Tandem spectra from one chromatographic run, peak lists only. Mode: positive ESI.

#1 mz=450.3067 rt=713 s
348.2654:33 362.3204:3 366.4051:7 376.3952:8 377.3932:10 390.3331:8 391.3268:9 392.3137:100 394.2985:4 399.3389:4 405.3541:4 408.4038:6 414.3518:5 418.3638:7 422.4097:5 431.7422:11 432.3939:82 433.3425:22 434.3889:3

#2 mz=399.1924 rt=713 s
149.0594:3 283.1086:3 287.0672:19 343.1293:100

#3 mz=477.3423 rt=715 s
102.1337:19 351.4339:4 365.2643:21 376.3751:5 390.2756:100 401.2462:5 403.3806:4 417.3070:6 419.3801:7 431.1604:3 439.4921:4 445.3074:6 459.3757:31 460.2925:15 468.9411:5

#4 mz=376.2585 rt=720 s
209.1189:12 275.2174:9 291.3047:6 292.1819:37 293.2491:89 299.1891:4 302.1919:46 306.1921:44 313.2605:6 315.3934:4 316.1364:6 318.3503:4 320.2525:4 326.8251:6 331.3074:5 332.3158:4 340.3574:5 341.2953:14 344.2820:4 348.2735:5 358.2796:100 359.1621:34

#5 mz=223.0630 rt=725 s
147.1614:4 163.1874:3 165.1778:10 166.0368:11 166.9610:6 177.0568:10 187.2224:3 205.1564:34 207.0648:100 208.9752:8

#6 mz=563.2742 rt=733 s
227.2003:13 424.4160:11 447.3257:7 450.4396:7 451.4878:13 469.3899:7 475.3431:8 487.4081:15 503.4455:25 505.4446:22 507.3987:7 519.4813:10 527.5222:19 528.4998:10 531.5111:16 533.4452:7 534.5167:14 535.6279:13 544.6855:20 545.4755:100 546.5145:58 554.5844:9

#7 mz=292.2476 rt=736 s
71.0524:16 83.0294:10 85.0862:11 95.1117:6 109.0638:5 113.0352:50 131.0457:100 149.0968:3 151.1256:4 169.0398:19 170.1127:25 209.1962:4 222.1536:4 233.1328:7 236.1532:8 250.1438:4 257.0932:3 264.3067:5 274.1577:48 275.0931:15

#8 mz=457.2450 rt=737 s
102.0912:58 106.9003:25 113.0593:26 113.1046:18 123.0405:32 123.1164:30 137.9915:22 145.9189:17 149.0584:40 166.8508:18 181.0835:33 188.9312:17 195.0989:22 281.9636:20 325.1628:34 346.1544:21 357.2305:19 372.1648:31 411.2869:64 439.2350:27 457.2417:100

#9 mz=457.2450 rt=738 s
227.2679:10 267.2997:11 325.2733:17 339.3188:12 355.3002:9 357.3815:12 363.3153:10 372.3669:11 381.4323:11 383.3412:17 397.3844:29 399.3027:27 401.3593:13 411.3394:29 412.3547:12 413.3325:13 415.3947:9 421.4590:16 425.2907:20 438.4293:17 439.3817:100 440.3759:39

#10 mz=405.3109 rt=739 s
123.0760:4 155.0482:6 169.1657:29 170.1580:100 209.0889:4 247.1809:5 265.2272:19 279.1733:3 330.3888:6 331.1892:5 332.2709:4 345.1832:5 347.2895:8 348.2751:4 349.1891:28 359.3696:3 369.3448:5 373.1967:9 386.3870:3 387.3150:47 388.2689:7 396.8488:11

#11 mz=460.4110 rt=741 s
140.1429:14 209.1501:1 321.2751:6 347.2907:2 348.2860:10 460.4106:100

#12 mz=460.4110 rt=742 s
140.1132:9 321.2874:28 347.3366:8 348.3049:100 442.3363:4 443.3282:5

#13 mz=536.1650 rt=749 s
147.0653:4 149.0446:58 167.0551:16 221.0840:11 223.0632:10 225.0424:5 239.0943:7 281.0505:64 299.0611:100 326.9647:7 341.0168:8 344.9757:25 359.0276:16 415.0356:39

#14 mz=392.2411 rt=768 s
306.1802:21 307.1840:65 308.1863:88 364.2484:3 374.2421:4 392.2439:100

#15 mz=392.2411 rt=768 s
306.2246:31 307.2168:100 308.1995:56 309.1702:8 363.3073:6 364.3010:3 374.2808:13

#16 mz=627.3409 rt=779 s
184.1435:17 244.2304:16 297.2083:11 323.2365:14 326.2282:13 341.3336:46 425.7120:25 467.4542:16 489.4313:35 515.4958:25 526.7170:23 527.4541:16 551.5366:12 553.5438:12 564.3655:13 567.3481:34 569.5071:17 582.4287:13 595.3999:31 609.4650:100 610.3271:20 618.6432:19

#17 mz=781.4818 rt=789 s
292.1948:15 321.2214:18 353.9461:22 390.3238:23 406.4444:16 665.5980:28 687.8263:19 693.5244:15 701.5406:14 705.6412:15 710.2698:18 719.7429:15 721.5709:21 723.5077:21 728.3739:15 735.5493:25 736.5845:47 749.4677:40 753.4890:16 757.9229:20 763.5537:100 764.5370:64

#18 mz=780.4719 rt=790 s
265.2385:4 323.1935:4 391.2733:4 397.2330:4 495.2163:4 595.6450:4 607.7139:4 623.5150:4 650.4774:5 665.8809:4 715.5862:4 718.3990:4 720.4331:7 721.2764:4 722.5461:8 724.7660:9 735.5182:30 742.9166:8 745.5482:13 762.4725:34 763.5791:100 769.7518:8

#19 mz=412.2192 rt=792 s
257.0890:4 313.1516:21 355.1494:100 356.1571:80 369.2137:5 412.2198:78

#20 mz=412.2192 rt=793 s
313.1775:10 355.1591:34 356.1586:100 357.1745:4 369.2401:15 394.3069:9 395.3003:13

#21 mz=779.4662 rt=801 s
594.5983:17 619.3741:10 640.5044:12 647.5229:16 649.4287:19 673.1772:14 681.6909:17 705.6139:12 715.5970:11 719.4590:41 721.2863:26 735.4191:17 736.3170:11 743.5609:22 744.5308:14 747.5237:31 748.1493:11 749.7006:15 752.4900:12 757.7402:17 761.4144:100 762.7333:29

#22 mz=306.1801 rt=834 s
139.1818:4 183.0672:24 184.1071:23 222.1611:65 223.1158:100 223.8825:4 250.2009:7 270.9489:4 278.2829:7 287.2968:11 288.2155:28 289.2041:14 306.1846:56

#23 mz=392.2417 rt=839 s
306.1801:25 307.1836:75 308.1859:99 392.2437:100

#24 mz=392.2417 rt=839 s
224.1227:3 306.2302:30 307.2142:100 308.1901:49 309.1842:6 363.2867:6 374.2781:9 392.2394:3

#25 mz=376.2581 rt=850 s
98.1308:4 99.1173:3 157.0917:6 207.2521:3 209.1680:6 275.2523:4 293.2407:54 299.1960:5 302.2603:20 318.2832:6 320.1545:13 330.3236:8 331.2278:4 332.2237:4 340.3480:9 341.2587:15 344.2987:5 348.3900:4 358.2756:100 359.2537:33

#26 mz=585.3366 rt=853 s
216.0751:57 216.7563:3 227.1737:6 298.1790:7 331.1974:4 371.2066:100 397.3233:3 416.2525:3 453.2955:5 538.3922:11 567.4365:3

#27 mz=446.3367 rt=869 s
90.0629:6 121.0644:18 122.0676:12 133.0854:40 134.0885:19 135.0900:5 165.0902:25 166.0938:22 167.0964:8 177.1116:4 209.1166:8 210.1197:11 211.1222:6 227.1998:9 273.1580:4 277.2158:4 278.2193:11 279.2214:16 315.1783:14 316.1826:68 317.1847:100 429.3100:23

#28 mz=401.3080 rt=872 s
299.1618:4 300.1686:9 301.1921:14 384.3148:100

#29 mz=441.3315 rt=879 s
239.2635:9 259.2980:8 269.3362:12 281.3052:8 283.3131:18 295.3421:7 311.3640:9 315.3597:8 319.2148:20 353.4061:11 365.3255:10 367.3059:11 379.3576:8 381.2951:22 383.2923:11 385.3022:20 395.3923:14 400.2815:13 405.4212:10 409.3986:11 423.3417:100 424.4435:49

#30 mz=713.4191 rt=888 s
158.9940:5 216.0843:84 242.0839:4 298.1544:54 416.2336:13 459.3564:3 499.3449:100 525.3963:4 538.3683:7 581.4304:47 695.3386:3 713.4109:4

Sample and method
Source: Homo sapiens
Acquired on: LTQ Orbitrap Velos
Material: primary lung fibroblasts
Time: 24 h
Treatment: mock infection (control)
Method: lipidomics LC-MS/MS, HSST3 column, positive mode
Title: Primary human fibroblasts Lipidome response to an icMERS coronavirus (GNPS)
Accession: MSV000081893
